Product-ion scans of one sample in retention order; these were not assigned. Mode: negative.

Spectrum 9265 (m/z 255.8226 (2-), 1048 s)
strong (>30%): 219.846
weak (<5%): 68.995 112.985 201.835 217.850 218.139 255.823

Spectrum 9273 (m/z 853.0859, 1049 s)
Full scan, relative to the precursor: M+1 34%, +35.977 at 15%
strong (>30%): 853.091
medium (5-30%): 60.942 136.835 213.015 283.230 695.931 701.634

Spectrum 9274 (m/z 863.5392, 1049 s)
strong (>30%): 60.944 89.092 94.900 213.015 282.133 304.783 317.942 702.086 752.117

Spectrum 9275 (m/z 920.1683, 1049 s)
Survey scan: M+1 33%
strong (>30%): 138.983 197.046 241.731 286.254 339.683 701.457

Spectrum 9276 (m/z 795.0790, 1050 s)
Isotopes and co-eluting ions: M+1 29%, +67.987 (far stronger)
strong (>30%): 60.944 213.014 701.331 795.082
medium (5-30%): 161.864 161.996 374.339 594.068

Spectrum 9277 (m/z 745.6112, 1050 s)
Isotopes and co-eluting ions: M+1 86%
strong (>30%): 60.939 60.942 67.028 281.249 701.280

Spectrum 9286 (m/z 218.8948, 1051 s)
strong (>30%): 160.841 174.990 178.992 198.982 198.998
medium (5-30%): 60.941 72.942 128.870 129.866 132.990 142.898 143.899 154.991 157.885 158.895 159.894 170.987 175.037 187.889 190.993 201.835 202.888

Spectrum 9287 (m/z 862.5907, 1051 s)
strong (>30%): 213.015 218.980 219.005 347.081 420.237

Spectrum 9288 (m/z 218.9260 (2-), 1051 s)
strong (>30%): 160.842 174.989
medium (5-30%): 60.655 128.870 129.866 142.897 143.898 154.992 157.884 158.892 159.893 170.987 175.038 178.992 186.887 187.889 190.992 198.982 199.000 201.834 217.371 217.398

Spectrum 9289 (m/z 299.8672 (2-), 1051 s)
strong (>30%): 221.842 261.893 263.890
medium (5-30%): 68.995 112.985 187.941 217.385 219.845 246.869 248.866 260.884 262.882
weak (<5%): 60.655 99.925 127.870 143.951 175.942 211.936 228.902 230.900 242.918 299.866

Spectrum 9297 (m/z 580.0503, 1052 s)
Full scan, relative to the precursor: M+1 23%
strong (>30%): 580.050
medium (5-30%): 367.035
weak (<5%): 112.959 347.028 417.184 472.961 491.046 559.036 560.044 561.540

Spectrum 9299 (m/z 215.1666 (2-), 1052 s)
strong (>30%): 125.872
medium (5-30%): 126.880 128.995 157.863 159.042 166.992 170.871 182.859 194.988 219.088
weak (<5%): 60.591 60.946 100.169 116.995 119.320 153.128 164.994 167.010 187.000 195.006 197.118

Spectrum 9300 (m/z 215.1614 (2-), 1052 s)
strong (>30%): 125.872
medium (5-30%): 60.949 126.880 128.995 157.863 166.993 182.860 194.988
weak (<5%): 53.244 82.132 98.820 116.995 127.869 153.128 159.042 167.008 170.870 195.006 197.118 215.165

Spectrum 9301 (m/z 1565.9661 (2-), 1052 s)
strong (>30%): 174.564 177.170 301.649 420.440 457.349 666.309 710.617
medium (5-30%): 297.941

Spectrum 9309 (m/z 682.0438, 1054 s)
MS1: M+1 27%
strong (>30%): 213.015 453.034 682.042
medium (5-30%): 60.943 143.011 239.010 650.052
weak (<5%): 60.946 92.995 162.928 229.010 301.711 562.058

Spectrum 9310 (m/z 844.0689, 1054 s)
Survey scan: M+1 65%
strong (>30%): 60.642 63.882 78.273 218.958 301.666 319.665 398.099
medium (5-30%): 88.259

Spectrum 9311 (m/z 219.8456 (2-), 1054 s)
strong (>30%): 219.846
medium (5-30%): 160.842
weak (<5%): 60.761 129.867 143.898 158.886 159.894 160.892 161.856 166.866 184.876 187.888 201.835 201.880 202.887 215.966

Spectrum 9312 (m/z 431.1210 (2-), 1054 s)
strong (>30%): 173.058 199.037 231.075
medium (5-30%): 57.009 60.622 160.841 171.056 218.105 390.994 411.003 431.122
weak (<5%): 96.597 123.126 132.695 143.049 162.840 211.162 231.011 321.767 370.993

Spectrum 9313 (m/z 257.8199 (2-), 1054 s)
strong (>30%): 219.845 221.842
weak (<5%): 60.621 99.925 163.889 203.832 218.105 257.819

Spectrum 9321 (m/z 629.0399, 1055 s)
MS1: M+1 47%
strong (>30%): 629.039
medium (5-30%): 215.029
weak (<5%): 54.933 60.944 60.947 119.156 145.970 214.995 215.062 215.087 311.228 381.694 609.034

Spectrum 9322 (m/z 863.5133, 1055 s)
strong (>30%): 213.014 219.098
medium (5-30%): 153.149 155.015 650.064 728.375

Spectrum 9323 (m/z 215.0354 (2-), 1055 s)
strong (>30%): 125.872 157.863 182.860
medium (5-30%): 126.880 128.995 159.043 166.992 170.870 194.988 219.113
weak (<5%): 60.589 78.918 116.995 121.928 122.894 141.912 153.128 171.102 186.896 195.006 197.118 219.089

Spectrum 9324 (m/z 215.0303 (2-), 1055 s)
strong (>30%): 125.872 182.859
medium (5-30%): 126.880 128.995 157.862 159.042 166.992 194.987 195.006 219.099
weak (<5%): 53.267 60.940 60.943 99.801 116.995 153.128 170.871 170.946 175.001 195.024 197.118 215.033

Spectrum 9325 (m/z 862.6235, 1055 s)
strong (>30%): 60.939 134.111 158.960 192.150 194.148 199.223 213.015 267.757 296.058 403.703 435.024 701.576

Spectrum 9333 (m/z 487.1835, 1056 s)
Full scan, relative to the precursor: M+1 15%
strong (>30%): 73.040 259.107 487.185
medium (5-30%): 85.040 173.058 219.101
weak (<5%): 62.920 87.013 105.928 193.187 348.236 388.882 426.989 466.987

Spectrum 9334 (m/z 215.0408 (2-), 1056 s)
strong (>30%): 125.872 182.859
medium (5-30%): 126.881 153.128 157.862 159.043 166.992 194.988 219.084
weak (<5%): 60.590 78.918 81.673 99.548 99.925 116.995 122.894 128.995 170.870 171.104 195.006 197.117 201.867

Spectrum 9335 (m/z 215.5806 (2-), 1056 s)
strong (>30%): 125.872
medium (5-30%): 126.880 157.862 182.859 194.987
weak (<5%): 59.713 60.590 76.844 122.893 127.871 128.995 153.128 159.042 166.992 170.404 170.870 175.000 186.899 186.999 195.006 197.119 219.080

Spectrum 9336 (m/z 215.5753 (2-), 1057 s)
strong (>30%): 125.872
medium (5-30%): 126.880 157.863 166.992 182.860 194.988 219.082
weak (<5%): 59.021 64.025 95.032 104.868 108.157 115.920 122.894 127.869 128.995 132.106 159.042 170.870 175.000 187.002 195.006

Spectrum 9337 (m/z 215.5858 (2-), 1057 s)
strong (>30%): 125.872
medium (5-30%): 126.881 157.862 182.859 194.987
weak (<5%): 60.315 60.589 61.987 115.921 122.893 128.995 153.128 159.042 166.992 170.870 195.006 197.119 219.063

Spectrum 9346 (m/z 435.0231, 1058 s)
strong (>30%): 435.023
weak (<5%): 152.995 204.163 327.006 347.013 354.986 360.157 374.993 395.003 415.013

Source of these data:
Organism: Danio rerio
MS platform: Thermo Q Exactive HF-X Orbitrap
This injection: method: reversed phase C18, positive/negative switching, lipidomics; time: 4 weeks; genotype: wild type; material: muscle; chromatography: Reversed phase; ACQUITY UPLC BEH C18 (100 x 2.1mm,1.7um)
Dataset: Lipidomics of Tango2 Deficient and Wildtype Zebrafish Muscle Tissue
